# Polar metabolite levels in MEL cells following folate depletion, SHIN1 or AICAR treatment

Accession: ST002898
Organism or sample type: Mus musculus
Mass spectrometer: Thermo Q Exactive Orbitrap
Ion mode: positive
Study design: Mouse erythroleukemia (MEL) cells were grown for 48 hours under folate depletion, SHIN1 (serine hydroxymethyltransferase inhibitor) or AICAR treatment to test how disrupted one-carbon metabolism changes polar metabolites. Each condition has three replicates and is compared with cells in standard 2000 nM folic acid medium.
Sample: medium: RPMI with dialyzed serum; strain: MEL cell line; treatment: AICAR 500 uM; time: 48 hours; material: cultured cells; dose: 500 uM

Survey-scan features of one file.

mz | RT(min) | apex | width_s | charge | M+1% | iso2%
96.056 | 4.98 | 4.2e5 | 9 | - | - | -
150.086 | 4.98 | 4.0e5 | 24 | - | - | -
249.146 | 4.98 | 2.9e5 | 32 | - | - | -
151.061 | 4.98 | 2.5e5 | 10 | - | - | -
112.095 | 4.98 | 2.4e5 | 13 | - | - | -
100.039 | 5.00 | 6.4e5 | 13 | - | - | -
165.066 | 5.00 | 5.7e5 | 20 | - | - | -
248.114 | 5.00 | 3.9e5 | 30 | - | - | -
179.129 | 5.00 | 3.9e5 | 13 | - | - | -
138.086 | 5.00 | 3.8e5 | 16 | - | - | -
147.078 | 5.00 | 3.8e5 | 7 | - | - | -
244.119 | 5.00 | 3.7e5 | 44 | - | - | -
162.103 | 5.00 | 3.7e5 | 9 | - | - | -
174.076 | 5.00 | 3.6e5 | 42 | - | - | -
274.141 | 5.00 | 3.5e5 | 4 | - | - | -
241.120 | 5.00 | 3.3e5 | 11 | - | - | -
125.107 | 5.00 | 3.2e5 | 42 | - | - | -
230.114 | 5.00 | 3.1e5 | 27 | - | - | -
203.093 | 5.00 | 3.1e5 | 44 | - | - | -
285.146 | 5.00 | 3.0e5 | 4 | - | - | -
164.101 | 5.00 | 3.0e5 | 7 | - | - | -
258.135 | 5.00 | 3.0e5 | 4 | - | - | -
168.096 | 5.00 | 2.9e5 | 6 | - | - | -
121.076 | 5.00 | 2.9e5 | 21 | - | - | -
271.130 | 5.00 | 2.8e5 | 21 | - | - | -
173.082 | 5.00 | 2.8e5 | 10 | - | - | -
111.075 | 5.00 | 2.8e5 | 6 | - | - | -
230.104 | 5.00 | 2.6e5 | 11 | - | - | -
268.131 | 5.00 | 2.6e5 | 4 | - | - | -
242.114 | 5.00 | 2.4e5 | 6 | - | - | -
272.125 | 5.01 | 2.7e5 | 13 | - | - | -
102.066 | 5.03 | 1.2e6 | 6 | - | - | -
221.114 | 5.03 | 8.0e5 | 7 | - | - | -
172.072 | 5.03 | 5.8e5 | 53 | - | - | -
224.114 | 5.03 | 5.7e5 | 24 | - | - | -
171.088 | 5.03 | 5.5e5 | 9 | - | - | -
212.114 | 5.03 | 5.0e5 | 9 | - | - | -
221.103 | 5.03 | 4.5e5 | 20 | - | - | -
246.135 | 5.03 | 4.1e5 | 23 | - | - | -
100.051 | 5.03 | 4.1e5 | 9 | - | - | -
199.083 | 5.03 | 3.5e5 | 6 | - | - | -
154.061 | 5.03 | 3.4e5 | 9 | - | - | -
249.109 | 5.03 | 3.3e5 | 29 | - | - | -
130.061 | 5.03 | 3.3e5 | 34 | - | - | -
139.062 | 5.03 | 3.3e5 | 27 | - | - | -
212.103 | 5.03 | 3.2e5 | 6 | - | - | -
227.114 | 5.03 | 3.2e5 | 10 | - | - | -
194.093 | 5.03 | 3.2e5 | 7 | - | - | -
207.088 | 5.03 | 3.2e5 | 9 | - | - | -
152.093 | 5.03 | 3.1e5 | 7 | - | - | -
181.072 | 5.03 | 3.1e5 | 14 | - | - | -
200.103 | 5.03 | 3.0e5 | 10 | - | - | -
239.114 | 5.03 | 3.0e5 | 6 | - | - | -
180.077 | 5.03 | 2.9e5 | 11 | - | - | -
198.099 | 5.03 | 2.8e5 | 9 | - | - | -
235.119 | 5.03 | 2.8e5 | 17 | - | - | -
264.146 | 5.03 | 2.8e5 | 6 | - | - | -
266.087 | 5.03 | 2.8e5 | 4 | - | - | -
177.087 | 5.03 | 2.7e5 | 17 | - | - | -
102.074 | 5.03 | 2.6e5 | 6 | - | - | -
266.125 | 5.03 | 2.5e5 | 6 | - | - | -
273.109 | 5.03 | 2.5e5 | 11 | - | - | -
279.120 | 5.03 | 2.4e5 | 6 | - | - | -
82.053 | 5.05 | 6.7e5 | 9 | - | - | -
124.091 | 5.05 | 4.9e5 | 23 | - | - | -
111.067 | 5.05 | 4.0e5 | 11 | - | - | -
143.045 | 5.08 | 2.5e5 | 17 | - | - | -
343.114 | 5.08 | 9.1e5 | 18 | 1 | 22 | -
241.082 | 5.10 | 8.3e5 | 47 | - | - | -
269.136 | 5.10 | 7.0e5 | 13 | - | - | -
192.051 | 5.10 | 5.2e5 | 42 | - | - | -
302.125 | 5.10 | 4.2e5 | 12 | - | - | -
324.093 | 5.10 | 4.0e5 | 39 | - | - | -
290.087 | 5.10 | 3.9e5 | 26 | - | - | -
252.034 | 5.10 | 3.9e5 | 19 | - | - | -
204.051 | 5.10 | 3.8e5 | 29 | - | - | -
758.569 | 5.10 | 3.6e5 | 14 | - | - | -
174.040 | 5.10 | 3.4e5 | 40 | - | - | -
206.066 | 5.10 | 3.0e5 | 13 | - | - | -
325.122 | 5.10 | 2.7e5 | 23 | - | - | -
394.098 | 5.10 | 2.4e5 | 14 | - | - | -
312.152 | 5.10 | 6.9e5 | 11 | - | - | -
86.084 | 5.12 | 4.3e5 | 9 | - | - | -
234.061 | 5.12 | 4.3e5 | 12 | - | - | -
231.098 | 5.17 | 1.6e6 | 20 | - | - | -
183.077 | 5.17 | 1.5e6 | 16 | - | - | -
253.117 | 5.17 | 1.1e6 | 17 | - | - | -
318.082 | 5.17 | 1.1e6 | 32 | - | - | -
204.087 | 5.17 | 8.3e5 | 23 | - | - | -
270.120 | 5.17 | 7.9e5 | 16 | - | - | -
264.108 | 5.17 | 6.9e5 | 19 | - | - | -
221.114 | 5.17 | 6.6e5 | 6 | - | - | -
198.088 | 5.17 | 3.6e5 | 20 | - | - | -
234.077 | 5.17 | 3.6e5 | 32 | - | - | -
215.066 | 5.17 | 3.4e5 | 27 | - | - | -
200.103 | 5.17 | 3.4e5 | 16 | - | - | -
187.108 | 5.17 | 3.2e5 | 14 | - | - | -
240.098 | 5.17 | 3.2e5 | 22 | - | - | -
814.688 | 5.17 | 3.2e5 | 13 | - | - | -
205.120 | 5.17 | 3.1e5 | 14 | - | - | -
